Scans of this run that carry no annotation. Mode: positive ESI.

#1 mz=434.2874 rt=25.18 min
BEGIN PEAKS
94.063   0.23
149.138   0.21
291.188   0.35
301.137   0.35
309.253   0.21
322.267   0.32
335.284   0.21
341.248   0.24
384.328   0.24
391.303   0.25
408.227   0.22
421.114   0.20
432.228   0.33
434.287   1.00
END PEAKS

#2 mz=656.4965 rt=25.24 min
BEGIN PEAKS
130.035   0.10
319.213   0.08
331.251   0.08
355.264   0.12
389.279   0.07
407.298   0.11
409.277   0.08
540.253   0.10
622.297   0.07
639.458   0.20
640.487   0.14
641.377   0.12
654.337   0.14
656.490   1.00
END PEAKS

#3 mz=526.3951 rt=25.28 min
BEGIN PEAKS
105.068   0.06
107.084   0.04
109.075   0.04
130.037   0.04
337.251   0.06
355.262   1.00
356.271   0.26
357.279   0.04
373.270   0.18
453.302   0.04
471.341   0.05
482.337   0.05
509.356   0.10
524.393   0.09
END PEAKS

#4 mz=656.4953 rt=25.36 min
BEGIN PEAKS
95.081   0.06
97.063   0.05
130.046   0.09
283.175   0.06
291.217   0.07
349.248   0.05
425.296   0.06
479.289   0.05
639.464   0.32
640.481   0.08
653.379   0.04
654.337   0.07
654.493   0.07
656.493   1.00
END PEAKS

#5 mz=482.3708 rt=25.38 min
BEGIN PEAKS
93.065   0.35
109.098   0.92
227.213   0.38
294.244   0.60
308.254   0.78
345.240   0.27
411.318   1.00
435.284   0.30
439.296   0.30
442.249   0.53
447.239   0.37
462.282   0.42
465.330   0.32
480.353   0.53
END PEAKS

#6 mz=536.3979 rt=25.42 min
BEGIN PEAKS
109.095   0.04
355.266   1.00
356.266   0.23
357.277   0.06
373.274   0.21
374.277   0.05
534.421   0.04
END PEAKS

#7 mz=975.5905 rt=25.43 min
BEGIN PEAKS
272.153   0.27
343.221   0.85
344.229   0.28
371.212   0.27
372.214   0.31
471.294   0.27
472.250   0.24
499.261   0.24
515.242   0.42
542.354   0.29
941.557   0.22
958.543   0.25
959.565   1.00
960.540   0.66
END PEAKS

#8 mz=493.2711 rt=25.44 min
BEGIN PEAKS
109.104   0.17
117.069   0.16
123.118   0.10
130.041   0.39
394.225   0.15
404.230   0.12
422.228   0.33
432.249   0.13
448.326   0.16
459.268   0.20
460.245   0.23
477.271   1.00
478.268   0.25
491.338   0.55
END PEAKS

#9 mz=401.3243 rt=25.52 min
BEGIN PEAKS
92.057   0.08
93.069   0.10
95.083   0.13
107.043   0.05
109.114   0.07
136.070   0.05
277.215   0.44
278.222   0.12
295.227   1.00
296.238   0.13
354.303   0.05
359.164   0.06
365.304   0.53
399.266   0.49
END PEAKS

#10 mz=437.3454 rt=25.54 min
BEGIN PEAKS
97.073   0.34
103.055   0.31
109.104   0.35
263.096   0.38
280.246   0.32
301.152   0.41
308.242   0.75
309.250   0.60
322.279   0.66
348.291   0.40
366.326   0.35
393.294   0.53
419.285   0.32
435.269   1.00
END PEAKS

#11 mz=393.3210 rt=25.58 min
BEGIN PEAKS
92.058   0.43
110.059   0.57
110.100   0.57
118.066   0.46
119.077   0.55
133.089   0.55
262.091   0.55
266.072   0.51
311.133   0.63
348.282   0.49
349.287   1.00
357.244   0.51
359.341   0.43
374.246   0.71
END PEAKS

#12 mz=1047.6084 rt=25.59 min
BEGIN PEAKS
272.151   0.09
343.222   1.00
344.230   0.20
371.216   0.42
372.223   0.10
471.269   0.18
542.346   0.28
543.346   0.09
570.339   0.05
713.434   0.07
1030.581   0.41
1031.581   0.26
1032.581   0.10
1047.604   0.54
END PEAKS

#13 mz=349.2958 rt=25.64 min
BEGIN PEAKS
97.058   0.58
106.040   0.77
108.027   0.62
108.087   0.86
109.062   1.00
122.053   0.38
133.087   0.74
269.050   0.65
279.220   0.65
281.249   0.77
306.252   0.41
315.190   0.61
331.170   0.68
333.240   0.73
END PEAKS

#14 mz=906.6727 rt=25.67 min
BEGIN PEAKS
323.257   0.22
368.747   0.26
415.373   0.29
423.304   1.00
424.313   0.30
427.174   0.26
467.338   0.28
468.312   0.21
480.295   0.23
501.286   0.48
510.250   0.34
542.309   0.21
545.286   0.21
553.244   0.35
END PEAKS

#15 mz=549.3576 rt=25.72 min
BEGIN PEAKS
291.230   0.18
292.234   0.14
355.263   0.12
403.231   0.53
404.228   0.12
413.303   1.00
414.311   0.19
529.372   0.45
530.373   0.23
531.266   0.93
532.260   0.16
533.272   0.26
546.393   0.17
547.358   0.20
END PEAKS

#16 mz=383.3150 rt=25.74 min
BEGIN PEAKS
93.069   0.11
95.080   0.12
105.068   0.11
273.241   0.11
290.195   0.11
292.233   0.11
295.227   0.30
310.287   0.09
337.257   0.16
346.230   0.11
364.306   0.22
367.248   1.00
368.251   0.12
381.263   0.19
END PEAKS

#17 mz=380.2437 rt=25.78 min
BEGIN PEAKS
94.061   0.06
105.067   0.04
108.055   0.04
109.061   0.04
119.076   0.03
272.238   0.04
306.236   0.10
307.231   0.03
308.251   0.09
318.241   0.16
362.241   0.12
363.305   0.04
378.246   0.03
380.246   1.00
END PEAKS

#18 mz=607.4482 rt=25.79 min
BEGIN PEAKS
298.178   0.20
304.254   0.12
322.275   1.00
323.280   0.20
355.261   0.27
479.291   0.19
480.297   0.11
494.389   0.22
495.375   0.24
520.366   0.11
522.388   0.56
523.389   0.25
591.308   0.15
605.403   0.21
END PEAKS

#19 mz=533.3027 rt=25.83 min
BEGIN PEAKS
105.070   0.08
323.276   0.09
324.277   0.07
458.376   0.53
459.360   0.37
460.362   0.12
477.332   0.11
490.298   0.06
501.267   1.00
502.276   0.24
513.258   0.09
515.308   0.07
531.327   0.22
533.300   0.96
END PEAKS

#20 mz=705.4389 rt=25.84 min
BEGIN PEAKS
105.069   1.00
279.174   0.23
301.211   0.16
304.262   0.19
327.195   0.20
423.309   0.18
424.303   0.17
477.283   0.38
478.274   0.32
480.306   0.25
533.279   0.19
702.340   0.20
703.501   0.63
705.434   0.44
END PEAKS

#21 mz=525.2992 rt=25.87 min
BEGIN PEAKS
104.101   0.12
133.127   0.12
279.174   0.15
280.176   0.13
295.208   0.14
355.260   0.18
373.262   0.13
440.231   0.14
476.256   0.21
491.273   0.15
493.269   0.11
507.317   0.11
508.288   0.13
523.299   1.00
END PEAKS

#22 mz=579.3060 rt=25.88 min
BEGIN PEAKS
107.081   0.02
119.078   0.02
143.122   0.02
281.177   0.02
294.235   0.03
323.213   0.02
349.270   0.02
518.313   0.02
518.443   0.05
547.273   0.23
548.283   0.05
564.357   0.02
577.333   0.07
579.301   1.00
END PEAKS

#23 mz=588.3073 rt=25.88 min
BEGIN PEAKS
121.067   0.07
133.082   0.05
291.232   0.28
292.239   0.06
335.254   0.25
359.216   0.06
447.261   0.42
448.255   0.07
570.305   0.15
571.291   0.10
573.398   1.00
574.400   0.23
586.310   0.05
588.310   0.28
END PEAKS

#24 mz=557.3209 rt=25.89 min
BEGIN PEAKS
109.100   0.22
279.168   0.22
351.196   0.11
361.187   0.12
412.282   0.12
421.309   0.19
457.271   0.27
489.293   0.16
507.293   0.31
508.282   0.12
525.299   1.00
526.297   0.28
527.299   0.24
539.353   0.13
END PEAKS

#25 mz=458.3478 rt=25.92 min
BEGIN PEAKS
93.066   0.06
291.229   0.19
292.237   0.07
315.180   1.00
316.183   0.20
335.252   0.06
422.340   0.27
423.350   0.11
438.429   0.45
439.427   0.13
440.349   0.13
441.324   0.38
442.318   0.08
458.350   0.07
END PEAKS

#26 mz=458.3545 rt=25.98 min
BEGIN PEAKS
105.068   0.05
110.059   0.10
121.068   0.06
133.088   0.05
291.232   0.12
315.181   0.75
316.184   0.12
339.274   0.05
422.343   1.00
423.344   0.29
438.429   0.10
439.433   0.05
440.353   0.37
441.338   0.23
END PEAKS

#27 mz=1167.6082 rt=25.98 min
BEGIN PEAKS
343.140   0.01
410.218   0.01
598.264   0.01
797.423   0.01
801.447   0.01
805.422   0.01
968.482   0.01
1068.552   0.01
1069.525   0.01
1167.604   1.00
END PEAKS

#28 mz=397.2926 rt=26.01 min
BEGIN PEAKS
109.099   0.06
121.060   0.07
271.157   0.12
277.230   0.12
294.254   0.14
304.266   0.06
309.265   0.08
323.264   0.06
336.257   0.10
350.303   1.00
351.313   0.16
366.302   0.08
380.332   0.07
382.217   0.07
END PEAKS

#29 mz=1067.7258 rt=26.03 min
BEGIN PEAKS
318.178   0.08
340.258   0.15
431.259   0.10
453.339   0.09
474.293   0.11
502.296   0.16
544.338   0.09
571.371   0.07
587.389   0.13
615.379   0.10
616.389   0.10
700.462   0.10
728.485   0.17
1067.721   1.00
END PEAKS

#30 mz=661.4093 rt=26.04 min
BEGIN PEAKS
105.069   1.00
295.164   0.40
307.260   0.15
318.182   0.15
355.264   0.17
361.270   0.29
362.262   0.24
373.263   0.21
413.297   0.15
523.469   0.37
628.454   0.13
642.325   0.21
645.374   0.17
659.397   0.24
END PEAKS

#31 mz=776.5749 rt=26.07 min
BEGIN PEAKS
295.205   0.10
353.203   0.10
410.224   0.14
415.252   0.11
436.114   0.08
442.281   0.10
452.262   0.10
480.345   0.23
531.265   0.13
591.357   0.50
592.356   0.19
604.522   0.27
760.513   0.09
776.572   1.00
END PEAKS

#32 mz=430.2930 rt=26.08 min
BEGIN PEAKS
108.082   0.04
110.061   0.03
136.079   0.04
264.232   0.03
276.236   0.05
277.277   0.04
294.243   0.91
295.242   0.10
311.279   0.03
312.255   1.00
313.253   0.14
314.256   0.04
384.285   0.09
395.285   0.04
END PEAKS

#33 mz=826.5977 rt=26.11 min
BEGIN PEAKS
423.314   0.19
435.298   0.36
436.287   0.32
452.311   0.27
453.317   0.18
479.287   0.30
501.276   0.58
502.275   0.16
748.585   0.15
764.595   0.21
790.574   0.23
791.569   0.34
810.584   0.27
826.602   1.00
END PEAKS

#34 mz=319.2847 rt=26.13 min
BEGIN PEAKS
106.063   0.28
117.062   0.38
125.110   0.31
127.119   0.26
130.078   0.36
131.084   0.39
132.083   0.34
133.100   1.00
152.105   0.28
285.263   0.56
299.115   0.31
301.259   0.53
307.290   0.28
317.133   0.66
END PEAKS

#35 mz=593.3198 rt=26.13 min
BEGIN PEAKS
133.080   0.21
291.231   0.52
292.239   0.26
335.258   0.19
414.313   0.29
415.302   0.21
448.256   0.24
479.287   0.37
573.401   0.72
574.397   0.47
575.305   0.70
590.426   0.38
591.405   0.31
593.326   1.00
END PEAKS

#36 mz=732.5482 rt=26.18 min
BEGIN PEAKS
309.191   0.05
354.229   0.05
423.311   0.11
460.242   0.05
479.293   0.06
484.299   0.06
491.275   0.04
501.260   0.04
547.330   0.50
548.336   0.10
715.548   0.05
717.463   0.05
730.517   0.10
732.546   1.00
END PEAKS

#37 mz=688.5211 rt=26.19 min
BEGIN PEAKS
133.091   0.12
385.237   0.14
440.287   0.09
441.277   0.09
445.340   0.09
479.284   0.12
503.309   0.69
504.299   0.12
505.319   0.09
541.358   0.10
550.274   0.11
671.492   0.13
686.425   0.12
688.511   1.00
END PEAKS

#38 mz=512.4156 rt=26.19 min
BEGIN PEAKS
91.048   0.31
105.070   0.31
336.288   0.38
353.227   0.28
375.241   0.24
437.350   0.26
462.280   0.38
464.315   0.33
475.302   0.43
479.291   1.00
480.284   0.49
492.310   0.32
495.372   0.35
510.341   0.53
END PEAKS

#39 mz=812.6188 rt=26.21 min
BEGIN PEAKS
394.345   0.12
421.308   0.52
422.322   0.16
423.312   0.11
438.334   0.32
439.345   0.19
483.261   0.09
501.266   0.16
732.598   0.11
733.612   0.25
777.591   0.11
794.592   0.22
795.628   0.14
812.609   1.00
END PEAKS

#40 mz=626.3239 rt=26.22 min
BEGIN PEAKS
105.068   0.10
109.101   0.08
281.187   0.07
460.261   0.09
461.284   0.15
477.272   0.24
478.293   0.15
479.285   1.00
480.291   0.34
585.377   0.06
623.379   0.06
624.349   0.13
624.546   0.08
626.329   0.25
END PEAKS

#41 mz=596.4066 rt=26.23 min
BEGIN PEAKS
105.071   1.00
106.070   0.06
119.048   0.06
133.091   0.05
329.191   0.07
330.197   0.07
453.277   0.05
459.312   0.12
477.286   0.08
479.288   0.08
543.401   0.09
579.302   0.05
580.294   0.07
594.361   0.07
END PEAKS

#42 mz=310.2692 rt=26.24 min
BEGIN PEAKS
94.057   0.14
101.061   0.14
105.066   0.22
108.041   0.19
108.092   0.16
114.094   0.29
116.055   0.16
122.070   0.15
193.791   0.16
199.110   0.16
260.215   0.15
282.288   0.33
292.261   1.00
308.239   0.16
END PEAKS

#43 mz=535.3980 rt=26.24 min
BEGIN PEAKS
105.067   0.22
117.086   0.26
119.085   0.22
161.125   0.20
291.236   0.20
318.244   0.21
325.275   0.28
349.256   0.20
463.284   0.20
497.348   0.30
498.344   0.49
502.269   0.24
515.295   0.26
533.345   1.00
END PEAKS

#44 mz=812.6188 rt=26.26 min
BEGIN PEAKS
378.319   0.17
421.308   0.48
422.307   0.39
438.335   0.35
439.335   0.28
440.336   0.13
733.602   0.18
750.613   0.22
751.618   0.25
769.624   0.11
777.596   0.19
794.592   0.16
795.604   0.40
812.619   1.00
END PEAKS

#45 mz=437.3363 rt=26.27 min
BEGIN PEAKS
100.071   0.08
108.081   0.12
322.275   1.00
323.277   0.19
END PEAKS

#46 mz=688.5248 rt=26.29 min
BEGIN PEAKS
133.089   0.06
267.275   0.07
381.234   0.05
393.296   0.04
395.238   0.06
397.245   0.08
459.282   0.07
479.277   0.11
503.305   0.87
504.315   0.32
505.325   0.06
671.475   0.09
686.455   0.09
688.520   1.00
END PEAKS

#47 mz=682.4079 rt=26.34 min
BEGIN PEAKS
105.070   0.02
130.042   0.03
136.062   0.11
263.178   0.02
265.133   0.01
393.278   0.01
409.248   0.02
479.293   0.02
491.286   0.02
492.284   0.02
493.337   0.01
663.440   0.01
680.399   0.02
682.408   1.00
END PEAKS

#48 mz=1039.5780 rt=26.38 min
BEGIN PEAKS
501.270   0.30
502.279   0.09
513.272   0.98
514.276   0.33
515.279   0.09
531.282   1.00
532.287   0.32
533.293   0.07
1039.578   0.17
END PEAKS

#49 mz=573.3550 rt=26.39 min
BEGIN PEAKS
105.067   0.99
121.098   0.07
295.207   0.16
361.251   0.35
363.251   0.18
380.272   0.07
497.293   0.18
501.272   0.20
502.269   0.12
513.275   1.00
514.280   0.41
531.282   0.69
532.280   0.24
533.294   0.09
END PEAKS

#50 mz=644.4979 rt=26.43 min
BEGIN PEAKS
133.086   0.04
283.197   0.05
309.187   0.04
322.275   0.08
371.209   0.07
415.234   0.04
459.283   1.00
460.280   0.21
461.282   0.08
625.365   0.04
627.466   0.07
642.390   0.04
642.537   0.03
644.493   0.71
END PEAKS

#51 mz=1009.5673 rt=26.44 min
BEGIN PEAKS
501.272   1.00
502.274   0.54
503.277   0.09
513.272   0.12
514.275   0.05
531.284   0.12
532.279   0.05
1009.571   0.05
END PEAKS

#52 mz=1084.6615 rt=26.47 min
BEGIN PEAKS
105.069   0.42
106.076   0.06
133.085   0.05
327.177   0.09
329.192   0.28
330.192   0.05
479.292   0.09
480.277   0.06
501.279   0.12
523.268   0.06
575.308   0.05
607.344   0.05
1067.591   0.07
1084.654   1.00
END PEAKS

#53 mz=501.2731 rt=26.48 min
BEGIN PEAKS
105.064   0.02
121.069   0.02
291.229   0.03
359.206   0.11
360.207   0.02
455.296   0.01
456.307   0.01
457.302   0.01
483.269   0.01
485.355   0.03
498.303   0.01
499.263   0.01
499.378   0.02
501.274   1.00
END PEAKS

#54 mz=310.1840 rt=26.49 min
BEGIN PEAKS
95.048   0.04
97.006   0.02
97.996   0.02
99.022   0.05
107.057   0.02
108.038   0.02
112.018   0.03
126.039   0.42
127.035   0.02
281.247   0.02
292.268   0.03
293.193   0.02
308.272   0.02
310.183   1.00
END PEAKS

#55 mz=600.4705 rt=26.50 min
BEGIN PEAKS
283.171   0.04
309.191   0.07
327.214   0.03
371.224   0.08
397.236   0.03
415.256   1.00
416.257   0.27
417.268   0.05
479.282   0.04
583.415   0.03
600.470   0.36
END PEAKS

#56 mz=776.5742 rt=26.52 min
BEGIN PEAKS
133.090   0.03
301.265   0.03
415.243   0.03
480.281   0.03
501.262   0.11
513.272   0.03
533.300   0.07
591.364   0.03
603.546   0.03
604.534   0.07
759.537   0.20
760.546   0.10
761.547   0.05
776.573   1.00
END PEAKS

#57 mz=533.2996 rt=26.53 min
BEGIN PEAKS
501.271   1.00
502.274   0.30
503.273   0.09
513.271   0.18
514.276   0.12
531.271   0.06
533.301   0.31
END PEAKS

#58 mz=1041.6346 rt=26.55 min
BEGIN PEAKS
105.071   0.38
106.073   0.06
133.081   0.06
329.193   0.16
373.217   0.06
501.268   0.64
502.282   0.12
503.279   0.07
513.276   0.10
531.280   0.15
533.298   0.69
534.305   0.17
535.295   0.06
1041.631   1.00
END PEAKS

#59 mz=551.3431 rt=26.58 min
BEGIN PEAKS
103.056   0.05
105.070   1.00
106.071   0.11
108.076   0.04
320.172   0.04
329.190   0.08
373.204   0.05
491.294   0.03
517.247   0.06
523.253   0.05
534.334   0.04
537.289   0.05
549.271   0.04
549.441   0.03
END PEAKS

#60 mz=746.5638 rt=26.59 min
BEGIN PEAKS
270.030   0.14
309.204   0.05
355.247   0.07
423.306   0.07
449.347   0.05
501.270   0.20
502.285   0.06
537.471   0.05
603.531   0.06
729.525   0.21
730.525   0.15
743.477   0.07
744.478   0.16
746.564   1.00
END PEAKS

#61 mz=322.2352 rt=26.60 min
BEGIN PEAKS
93.029   0.41
95.072   0.36
105.068   0.88
106.063   0.38
108.037   0.31
109.116   0.43
114.105   0.42
265.065   0.34
276.234   1.00
279.254   0.40
286.197   0.36
287.223   0.55
291.042   0.38
304.213   0.55
END PEAKS

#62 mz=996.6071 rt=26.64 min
BEGIN PEAKS
105.069   0.74
106.077   0.06
133.085   0.06
134.088   0.05
251.141   0.05
315.194   0.03
329.191   0.12
330.198   0.06
353.196   0.03
520.163   0.03
979.576   0.10
980.574   0.08
981.576   0.04
996.606   1.00
END PEAKS

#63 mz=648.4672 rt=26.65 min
BEGIN PEAKS
291.230   0.06
331.260   0.06
333.239   0.06
479.285   0.13
491.284   0.13
501.264   0.06
613.435   0.09
614.468   0.06
631.443   0.78
632.455   0.20
633.425   0.06
645.492   0.08
646.372   0.06
648.465   1.00
END PEAKS

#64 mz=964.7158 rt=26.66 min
BEGIN PEAKS
115.077   0.68
336.246   0.59
408.290   1.00
423.302   0.96
429.301   0.60
485.280   0.59
487.311   0.62
488.336   0.70
501.252   0.61
513.280   0.73
515.246   0.62
542.158   0.77
545.287   0.81
948.728   0.72
END PEAKS

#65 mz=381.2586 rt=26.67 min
BEGIN PEAKS
105.067   0.05
107.081   0.03
119.064   0.04
289.211   0.04
294.298   0.04
307.238   0.06
322.280   0.10
347.231   0.05
362.274   0.11
364.239   0.04
365.229   0.11
365.331   0.04
379.334   0.04
381.256   1.00
END PEAKS

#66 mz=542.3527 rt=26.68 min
BEGIN PEAKS
91.052   0.05
106.059   0.05
292.054   0.12
293.065   0.06
310.067   0.05
352.294   0.15
406.297   0.12
493.265   0.06
494.304   0.07
496.343   1.00
497.337   0.51
498.342   0.05
501.279   0.20
540.301   0.06
END PEAKS

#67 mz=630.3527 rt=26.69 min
BEGIN PEAKS
381.255   0.15
400.216   0.10
432.258   0.11
475.285   0.14
479.281   0.14
480.306   0.11
499.261   0.10
500.270   0.13
598.326   0.45
599.317   0.17
627.304   0.31
628.310   0.52
628.484   0.14
630.352   1.00
END PEAKS

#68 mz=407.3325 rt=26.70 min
BEGIN PEAKS
107.084   0.48
119.087   0.70
219.229   0.45
277.271   0.55
332.260   0.69
334.255   0.86
346.273   0.74
347.250   0.44
362.293   0.67
364.293   0.65
387.273   0.53
389.280   0.68
390.352   0.49
405.306   1.00
END PEAKS

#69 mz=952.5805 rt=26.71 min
BEGIN PEAKS
105.069   1.00
106.073   0.17
133.084   0.12
312.180   0.09
329.179   0.16
330.206   0.10
479.286   0.12
496.306   0.09
501.261   0.22
531.262   0.10
551.337   0.07
565.344   0.08
936.539   0.11
937.536   0.12
END PEAKS

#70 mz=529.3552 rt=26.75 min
BEGIN PEAKS
91.054   0.15
105.068   0.23
136.071   0.21
304.272   0.19
322.276   1.00
323.288   0.17
339.288   0.10
393.320   0.17
411.327   0.21
440.314   0.47
513.268   0.27
514.279   0.15
527.322   0.13
529.348   0.18
END PEAKS

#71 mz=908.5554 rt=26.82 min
BEGIN PEAKS
105.068   1.00
106.069   0.22
283.175   0.19
329.188   0.34
374.220   0.25
431.287   0.19
433.308   0.23
434.286   0.27
479.296   0.54
501.279   0.40
502.272   0.41
892.524   0.26
893.516   0.49
894.531   0.36
END PEAKS

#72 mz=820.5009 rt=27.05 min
BEGIN PEAKS
105.069   1.00
106.069   0.22
133.087   0.12
322.275   0.19
329.164   0.12
403.237   0.27
421.305   0.11
423.304   0.20
699.412   0.17
700.414   0.25
803.492   0.14
804.467   0.38
805.484   0.13
820.494   0.59
END PEAKS

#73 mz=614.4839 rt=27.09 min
BEGIN PEAKS
105.059   0.10
121.092   0.10
309.197   0.15
315.290   0.20
415.251   0.38
468.448   0.09
479.291   0.19
480.292   0.14
481.330   0.12
509.388   0.11
597.459   0.67
598.456   0.35
612.536   0.11
614.477   1.00
END PEAKS

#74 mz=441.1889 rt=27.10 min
BEGIN PEAKS
96.085   0.28
105.068   0.99
109.101   0.27
116.060   0.31
308.263   0.65
324.079   0.38
326.293   0.28
349.302   0.28
353.287   0.31
371.288   0.28
398.301   1.00
422.368   0.47
425.255   0.30
439.275   0.70
END PEAKS

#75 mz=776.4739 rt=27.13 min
BEGIN PEAKS
105.070   0.58
106.074   0.10
121.062   0.06
329.196   0.14
477.269   0.10
479.294   0.14
551.324   0.25
552.314   0.07
655.382   0.32
656.387   0.18
759.450   0.29
760.445   0.42
761.450   0.09
776.473   1.00
END PEAKS

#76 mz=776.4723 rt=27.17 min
BEGIN PEAKS
93.060   0.06
105.068   1.00
276.150   0.07
373.224   0.10
478.280   0.07
479.266   0.10
551.337   0.17
655.373   0.31
656.399   0.20
657.383   0.10
658.399   0.09
759.444   0.27
760.459   0.24
776.476   0.82
END PEAKS

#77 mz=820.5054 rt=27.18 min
BEGIN PEAKS
105.071   1.00
106.080   0.09
133.079   0.09
309.191   0.09
329.195   0.09
397.223   0.10
478.290   0.14
479.299   0.19
595.355   0.15
699.417   0.26
700.416   0.12
701.406   0.15
803.474   0.20
804.452   0.30
END PEAKS

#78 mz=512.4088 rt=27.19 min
BEGIN PEAKS
133.085   0.10
283.164   0.04
284.167   0.04
301.271   0.13
309.195   0.04
313.173   0.04
327.202   0.32
328.211   0.06
363.312   0.05
493.282   0.04
495.391   1.00
496.390   0.22
497.401   0.06
512.407   0.08
END PEAKS

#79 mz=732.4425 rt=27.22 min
BEGIN PEAKS
105.068   1.00
106.073   0.10
133.093   0.05
329.189   0.08
373.214   0.09
477.283   0.10
507.290   0.49
508.306   0.14
611.355   0.99
612.358   0.41
613.371   0.10
715.422   0.40
716.422   0.31
732.445   0.94
END PEAKS

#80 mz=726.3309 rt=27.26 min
BEGIN PEAKS
95.074   0.04
101.001   0.08
107.088   0.06
109.097   0.05
130.040   1.00
137.128   0.04
279.148   0.04
329.187   0.04
356.267   0.04
385.893   0.04
479.286   0.91
480.292   0.47
481.303   0.09
688.466   0.05
END PEAKS

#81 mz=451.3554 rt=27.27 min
BEGIN PEAKS
91.051   0.67
94.062   0.47
95.083   0.85
105.065   0.50
107.089   1.00
109.102   0.29
110.080   0.30
133.090   0.45
220.214   0.28
273.070   0.29
336.288   0.45
369.172   0.26
407.299   0.24
448.757   0.28
END PEAKS

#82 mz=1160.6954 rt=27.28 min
BEGIN PEAKS
343.221   0.71
344.229   0.29
357.244   0.76
385.230   0.50
479.293   0.35
514.317   0.55
528.322   0.59
682.405   0.32
713.418   0.31
727.458   0.32
884.524   0.24
1143.641   0.31
1144.671   0.27
1160.688   1.00
END PEAKS

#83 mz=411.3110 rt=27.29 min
BEGIN PEAKS
93.066   0.52
97.054   0.45
105.063   0.51
271.166   0.47
301.231   0.54
306.258   0.40
321.266   0.37
334.220   0.43
338.312   0.37
341.321   0.37
375.267   0.37
377.260   1.00
392.299   0.40
409.337   0.67
END PEAKS

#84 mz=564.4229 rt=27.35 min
BEGIN PEAKS
111.050   0.59
117.092   1.00
291.224   0.93
313.220   0.44
349.243   0.49
350.276   0.43
384.079   0.43
404.251   0.48
425.343   0.52
476.262   0.58
479.275   0.48
518.416   0.57
524.256   0.44
562.461   0.88
END PEAKS

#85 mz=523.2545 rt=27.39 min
BEGIN PEAKS
270.095   0.03
288.082   0.13
289.095   0.05
327.199   0.09
461.278   0.05
479.292   0.20
480.305   0.03
493.262   0.03
509.400   0.07
520.188   0.04
520.296   0.03
521.188   0.08
521.349   0.08
523.252   1.00
END PEAKS

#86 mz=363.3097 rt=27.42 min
BEGIN PEAKS
99.052   0.47
118.887   0.43
119.082   0.99
136.080   0.62
269.125   0.47
282.203   0.42
285.213   0.61
291.290   0.48
295.215   0.38
308.213   0.42
316.245   0.40
318.279   1.00
326.150   0.43
347.218   0.39
END PEAKS

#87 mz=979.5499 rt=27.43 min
BEGIN PEAKS
501.272   1.00
502.276   0.84
503.278   0.21
END PEAKS

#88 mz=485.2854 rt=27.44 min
BEGIN PEAKS
105.069   0.06
110.091   0.05
133.097   0.05
283.171   0.06
350.271   0.05
367.271   0.04
448.306   0.05
448.446   0.12
451.389   0.04
466.463   1.00
467.267   0.04
467.464   0.63
468.469   0.09
469.481   0.04
END PEAKS

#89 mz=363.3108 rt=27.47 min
BEGIN PEAKS
99.042   0.33
105.079   0.36
119.068   0.35
120.068   0.42
122.065   0.31
133.092   0.39
136.077   0.52
289.153   0.39
318.118   0.70
318.270   0.42
344.255   0.47
345.148   0.42
346.150   0.32
361.273   1.00
END PEAKS

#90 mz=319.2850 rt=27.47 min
BEGIN PEAKS
91.048   0.40
95.084   0.29
109.040   0.11
119.086   0.48
265.224   0.22
285.244   0.29
302.242   0.21
303.091   0.09
317.125   1.00
317.712   0.11
END PEAKS

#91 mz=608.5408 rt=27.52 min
BEGIN PEAKS
98.094   0.05
380.332   0.52
381.331   0.12
382.342   0.03
479.288   0.03
608.539   1.00
END PEAKS

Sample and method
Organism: Bacillus subtilis
Mass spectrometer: micrOTOF-Q II
Extract: ethyl acetate
Material: bacterial culture extract
Medium: A1 liquid medium
Insecticidal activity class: C
Method: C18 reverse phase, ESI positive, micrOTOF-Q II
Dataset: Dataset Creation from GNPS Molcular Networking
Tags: Marine, Bacteria
